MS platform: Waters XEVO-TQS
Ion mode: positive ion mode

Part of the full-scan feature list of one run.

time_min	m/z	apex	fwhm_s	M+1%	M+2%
2.26	160.234	2.4e7	18	-	-
2.26	159.856	2.4e7	20	-	-
2.26	153.111	2.4e7	18	-	-
2.26	160.297	2.3e7	20	-	-
2.26	152.859	2.3e7	18	-	-
2.26	153.174	2.3e7	16	-	-
2.26	152.796	2.3e7	18	-	-
2.26	114.218	2.3e7	30	-	-
2.26	159.793	2.3e7	18	-	-
2.26	153.300	2.2e7	16	-	-
2.26	97.261	2.2e7	30	-	-
2.26	159.667	2.2e7	18	-	-
2.26	152.670	2.2e7	16	-	-
2.26	96.756	2.1e7	32	-	-
2.26	114.029	2.1e7	28	-	-
2.26	152.922	2.1e7	18	-	-
2.26	114.155	2.1e7	26	-	-
2.26	113.966	2.1e7	32	-	-
2.26	96.693	2.1e7	30	-	-
2.26	159.604	2.0e7	20	-	-
2.26	152.733	2.0e7	18	-	-
2.26	113.840	2.0e7	26	-	-
2.26	160.360	1.9e7	16	-	-
2.26	114.281	1.9e7	30	-	-
2.26	113.777	1.9e7	34	-	-
2.26	97.324	1.9e7	28	-	-
2.26	123.232	1.9e7	16	-	-
2.26	177.506	1.8e7	20	-	-
2.26	152.607	1.8e7	18	-	-
2.26	96.630	1.8e7	30	-	-
2.26	122.980	1.8e7	16	-	-
2.26	114.533	1.7e7	52	-	-
2.26	113.714	1.6e7	28	-	-
2.26	85.220	1.6e7	160	-	-
2.26	84.968	1.6e7	158	-	-
2.26	123.043	1.6e7	18	-	-
2.26	114.344	1.6e7	28	-	-
2.26	84.779	1.6e7	116	-	-
2.26	122.917	1.6e7	18	-	-
2.26	152.544	1.6e7	18	-	-
